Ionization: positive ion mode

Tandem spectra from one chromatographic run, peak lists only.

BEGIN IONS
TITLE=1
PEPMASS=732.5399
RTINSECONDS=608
175.137 112
186.127 142
213.046 75
267.867 125
273.196 85
281.828 90
381.745 75
397.186 90
431.278 75
497.339 75
687.440 77
688.446 85
706.155 145
716.942 100
729.638 82
730.018 95
730.074 87
732.537 999
END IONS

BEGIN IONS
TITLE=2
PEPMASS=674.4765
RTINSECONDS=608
143.106 63
182.027 71
219.162 63
278.931 63
293.200 97
311.290 128
321.020 67
345.153 61
350.953 59
503.144 61
546.352 77
570.717 63
633.427 67
670.738 69
671.313 69
671.591 63
672.372 59
674.474 999
END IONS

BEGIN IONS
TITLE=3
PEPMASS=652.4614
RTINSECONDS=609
220.068 52
230.092 68
233.109 65
254.107 52
264.267 90
279.197 56
312.308 57
439.216 72
483.960 54
620.945 70
631.903 56
649.327 86
649.459 82
649.573 54
649.975 100
650.396 59
650.462 57
652.465 999
END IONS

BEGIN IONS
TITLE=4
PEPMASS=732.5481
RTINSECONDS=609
99.080 467
301.201 467
306.212 500
326.213 516
364.183 548
407.256 532
409.022 741
411.410 548
551.416 516
554.892 548
576.400 999
652.467 725
693.014 596
710.480 532
729.794 516
730.030 886
730.492 677
730.831 500
END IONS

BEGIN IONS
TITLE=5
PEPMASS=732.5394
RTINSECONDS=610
117.092 131
180.101 58
209.086 79
281.854 58
305.875 71
331.185 68
364.258 66
394.766 62
423.790 66
431.289 105
475.286 58
518.334 70
584.913 66
706.484 85
728.500 75
730.464 98
730.557 207
732.540 999
END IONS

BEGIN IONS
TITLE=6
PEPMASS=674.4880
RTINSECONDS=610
282.267 438
283.174 613
336.733 473
337.060 666
344.884 543
345.230 596
416.276 473
447.271 438
471.735 438
509.251 491
552.039 456
622.749 561
642.093 491
671.492 666
671.930 596
672.002 789
672.458 684
672.492 999
END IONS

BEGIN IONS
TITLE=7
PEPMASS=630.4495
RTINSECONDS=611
133.026 60
192.087 60
213.000 62
215.142 60
223.015 70
233.166 60
237.109 134
244.167 62
371.241 75
391.236 134
399.177 80
501.472 65
508.209 62
627.258 99
627.893 77
627.972 214
628.760 62
630.449 999
END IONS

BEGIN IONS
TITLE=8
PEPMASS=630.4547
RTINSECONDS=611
117.088 79
121.950 101
173.067 79
217.111 85
227.081 105
458.997 101
554.889 101
557.489 85
577.249 85
603.350 92
611.326 128
627.293 85
627.355 95
627.412 147
627.968 170
628.467 147
628.541 101
630.453 999
END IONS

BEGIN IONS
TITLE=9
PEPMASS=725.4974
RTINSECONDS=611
81.031 176
133.106 118
141.153 152
228.826 142
273.867 156
333.218 142
356.228 135
376.191 118
409.784 128
441.210 187
504.336 142
685.435 999
686.450 187
722.476 211
723.384 131
723.494 373
723.751 249
725.497 916
END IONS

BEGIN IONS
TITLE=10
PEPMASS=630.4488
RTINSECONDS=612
80.948 76
133.047 82
179.070 95
195.098 82
217.107 76
227.126 104
253.192 86
283.262 125
350.224 86
484.380 79
561.395 86
589.016 82
592.996 92
627.109 89
627.309 131
628.480 220
628.544 223
630.447 999
END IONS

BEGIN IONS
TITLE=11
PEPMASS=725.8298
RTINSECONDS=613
175.133 102
185.115 119
306.746 152
323.209 97
496.835 97
564.397 97
628.440 105
685.433 632
686.433 337
700.246 97
706.435 102
709.990 102
710.514 108
720.938 97
723.488 146
723.854 188
724.019 105
725.833 999
END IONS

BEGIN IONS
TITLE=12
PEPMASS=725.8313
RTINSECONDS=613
157.124 59
175.134 54
186.123 50
325.212 47
422.299 53
648.216 53
670.448 50
685.438 422
686.395 54
686.435 116
709.742 50
722.846 76
723.525 72
723.571 72
723.836 95
723.998 81
724.183 65
725.826 999
END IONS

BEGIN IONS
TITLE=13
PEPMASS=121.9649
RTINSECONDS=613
121.966 999
122.106 44
END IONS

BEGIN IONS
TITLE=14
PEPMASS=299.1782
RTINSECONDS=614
90.976 59
133.088 64
159.053 57
164.911 57
191.104 45
253.171 52
281.147 45
283.204 73
297.128 61
297.205 45
297.243 108
299.182 999
END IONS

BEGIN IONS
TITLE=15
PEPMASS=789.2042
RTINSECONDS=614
123.090 199
195.149 192
353.250 211
371.239 192
372.240 180
424.921 335
521.382 236
636.396 180
686.347 199
695.238 180
732.003 186
764.855 205
781.862 205
785.620 199
786.507 236
786.874 199
787.195 242
789.207 999
END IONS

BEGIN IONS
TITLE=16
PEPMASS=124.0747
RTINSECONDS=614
83.059 999
107.061 482
END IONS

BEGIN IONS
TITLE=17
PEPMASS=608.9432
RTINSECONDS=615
125.134 244
174.019 208
190.907 388
247.034 201
347.024 194
350.720 187
356.074 194
431.251 208
451.261 237
482.221 266
483.840 230
491.253 201
541.126 208
603.414 273
605.413 632
606.448 345
606.603 302
608.936 999
END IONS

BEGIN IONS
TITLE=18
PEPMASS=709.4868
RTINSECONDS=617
137.111 293
173.086 270
197.091 270
280.260 278
291.716 248
320.995 338
337.240 270
370.254 391
458.800 240
678.287 278
679.469 263
683.955 331
706.498 346
706.819 451
707.387 436
707.459 466
707.490 428
709.487 999
END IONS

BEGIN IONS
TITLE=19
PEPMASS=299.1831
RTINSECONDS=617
85.995 53
97.063 81
114.088 59
123.079 68
173.078 50
184.890 78
199.094 102
240.985 59
271.164 59
280.060 115
299.181 999
END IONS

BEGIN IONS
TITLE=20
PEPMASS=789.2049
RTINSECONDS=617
135.080 84
195.090 107
252.968 97
315.106 107
343.167 84
351.256 97
375.240 126
380.944 126
438.804 91
737.117 94
759.418 117
785.612 84
786.281 114
786.564 94
786.915 114
787.220 221
787.555 88
789.202 999
END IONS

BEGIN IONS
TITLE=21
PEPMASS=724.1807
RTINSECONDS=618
114.140 287
117.090 410
233.110 459
244.162 336
273.080 279
308.113 270
389.281 303
409.764 279
415.261 279
534.388 369
562.874 311
677.727 295
685.446 893
686.427 999
709.762 303
718.485 303
720.735 311
721.975 295
END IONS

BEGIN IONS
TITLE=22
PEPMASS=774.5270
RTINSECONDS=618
85.112 97
117.090 207
139.060 100
311.130 97
340.973 100
375.209 97
380.079 94
443.001 107
492.652 178
583.408 94
605.404 97
681.228 103
733.026 129
770.616 133
772.531 123
772.889 171
773.020 191
774.531 999
END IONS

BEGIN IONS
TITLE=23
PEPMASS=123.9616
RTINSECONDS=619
83.058 999
95.070 412
112.951 396
119.954 349
123.958 793
END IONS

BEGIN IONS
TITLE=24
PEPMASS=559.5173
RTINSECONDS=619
90.977 41
109.063 70
154.084 58
158.966 60
197.072 50
223.078 50
255.065 54
261.115 44
277.145 83
403.358 44
413.028 50
423.187 66
424.271 44
540.273 41
550.939 48
556.321 62
557.289 68
559.513 999
END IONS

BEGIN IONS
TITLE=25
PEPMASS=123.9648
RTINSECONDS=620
82.934 195
83.058 563
84.041 264
95.050 425
123.964 999
END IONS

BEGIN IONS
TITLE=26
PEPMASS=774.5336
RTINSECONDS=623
125.083 87
241.145 87
270.705 78
307.706 119
332.842 87
341.119 81
386.767 93
389.235 87
412.936 87
438.788 87
563.414 78
769.643 90
771.048 125
771.844 107
772.346 105
772.611 84
772.779 78
774.530 999
END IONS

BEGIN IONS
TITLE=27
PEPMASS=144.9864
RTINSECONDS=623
121.966 999
123.966 62
131.960 402
END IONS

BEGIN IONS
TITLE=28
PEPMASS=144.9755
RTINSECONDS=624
103.954 29
121.965 999
122.967 29
123.964 109
131.960 551
133.959 41
END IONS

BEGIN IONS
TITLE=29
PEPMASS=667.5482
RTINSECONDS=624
156.953 74
163.075 60
217.108 120
253.855 71
325.228 67
337.125 76
367.010 64
367.145 74
397.260 71
425.027 83
559.509 92
647.905 69
663.476 101
664.466 251
664.957 67
665.431 76
665.508 71
667.552 999
END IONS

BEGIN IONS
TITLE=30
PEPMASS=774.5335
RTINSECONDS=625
130.986 61
131.085 77
237.162 77
267.118 65
273.062 65
337.125 63
345.743 63
433.248 63
551.387 70
709.983 77
714.308 72
735.054 70
742.994 70
753.782 91
770.634 72
770.789 109
771.557 77
774.532 999
END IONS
